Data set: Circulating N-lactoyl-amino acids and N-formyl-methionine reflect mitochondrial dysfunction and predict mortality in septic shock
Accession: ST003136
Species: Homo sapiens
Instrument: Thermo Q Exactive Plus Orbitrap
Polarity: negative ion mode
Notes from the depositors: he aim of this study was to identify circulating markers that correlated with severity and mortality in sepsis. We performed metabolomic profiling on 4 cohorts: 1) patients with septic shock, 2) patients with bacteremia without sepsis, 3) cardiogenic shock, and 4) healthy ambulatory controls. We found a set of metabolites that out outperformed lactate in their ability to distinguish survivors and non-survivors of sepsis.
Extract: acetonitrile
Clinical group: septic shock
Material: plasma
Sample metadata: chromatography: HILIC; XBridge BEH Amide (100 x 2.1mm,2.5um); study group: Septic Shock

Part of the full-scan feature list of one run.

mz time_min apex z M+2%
357.161 5.06 5.5e5 - -
223.020 5.06 4.6e5 - -
199.098 5.06 4.5e5 - -
130.051 5.06 3.9e5 - -
236.060 5.06 3.9e5 - -
364.161 5.06 3.1e5 - -
291.103 5.06 2.8e5 - -
113.020 5.06 2.4e5 - -
299.136 5.06 2.1e5 - -
173.093 5.06 1.9e5 - -
192.034 5.06 1.7e5 - -
202.072 5.06 1.6e5 - -
225.088 5.06 1.3e5 - -
280.086 5.06 1.2e5 - -
184.098 5.08 9.4e5 - -
259.013 5.08 9.2e5 - -
241.093 5.08 8.4e5 - -
275.108 5.08 5.1e5 - -
272.098 5.08 5.0e5 - -
383.134 5.08 4.5e5 - -
414.096 5.08 4.2e5 - -
394.135 5.08 3.7e5 - -
185.084 5.08 3.5e5 - -
185.057 5.08 3.5e5 - -
201.113 5.08 3.1e5 - -
255.072 5.08 2.6e5 - -
306.086 5.08 2.5e5 - -
287.150 5.08 2.5e5 - -
147.030 5.08 1.9e5 - -
368.124 5.08 1.8e5 - -
293.176 5.08 1.5e5 - -
401.076 5.08 1.5e5 - -
268.083 5.08 1.5e5 - -
244.067 5.08 1.3e5 - -
283.104 5.08 1.3e5 - -
176.039 5.08 1.2e5 - -
108.030 5.08 1.2e5 - -
263.104 5.08 1.2e5 - -
299.098 5.10 9.3e5 - -
219.034 5.10 7.5e5 - -
406.081 5.10 5.4e5 - -
318.114 5.10 5.2e5 - -
89.027 5.10 5.0e5 - -
112.017 5.10 4.5e5 - -
543.281 5.10 4.4e5 - -
428.112 5.10 4.1e5 - -
89.022 5.10 4.1e5 - -
133.051 5.10 3.3e5 - -
401.697 5.10 3.2e5 - -
143.024 5.10 3.1e5 - -
353.160 5.10 2.9e5 - -
375.141 5.10 2.4e5 - -
321.080 5.10 2.4e5 - -
264.073 5.10 2.2e5 - -
278.118 5.10 2.2e5 - -
96.009 5.10 1.9e5 - -
121.014 5.10 1.8e5 - -
135.048 5.10 1.8e5 - -
205.053 5.10 1.3e5 - -
119.078 5.10 1.1e5 - -
307.084 5.10 1.1e5 - -
254.053 5.10 9.5e4 - -
187.080 5.12 7.2e5 - -
244.094 5.12 6.2e5 - -
191.056 5.12 5.9e5 - -
145.062 5.12 4.5e5 - -
305.118 5.12 4.5e5 - -
485.166 5.12 4.0e5 - -
86.025 5.12 3.9e5 - -
127.001 5.12 3.5e5 - -
324.131 5.12 3.4e5 - -
121.039 5.12 3.3e5 - -
249.062 5.12 2.7e5 - -
216.924 5.12 1.7e5 - -
118.992 5.12 1.6e5 - -
407.096 5.12 1.4e5 - -
135.045 5.12 1.1e5 - -
163.061 5.14 9.5e5 - -
446.203 5.14 9.5e5 1 -
131.046 5.14 6.4e5 - -
178.977 5.14 5.1e5 - -
129.019 5.14 4.8e5 - -
216.099 5.14 4.5e5 - -
284.561 5.14 3.8e5 - -
185.067 5.14 3.7e5 - -
221.044 5.14 3.6e5 - -
259.119 5.14 3.0e5 - -
215.050 5.14 2.7e5 - -
111.009 5.14 2.6e5 - -
184.993 5.14 2.5e5 - -
110.045 5.14 2.3e5 - -
417.155 5.14 2.1e5 - -
92.006 5.14 2.0e5 - -
70.994 5.14 1.9e5 - -
161.052 5.14 1.8e5 - -
291.569 5.14 1.5e5 - -
99.020 5.14 1.4e5 - -
160.978 5.14 1.4e5 - -
159.030 5.14 1.3e5 - -
128.005 5.14 1.2e5 - -
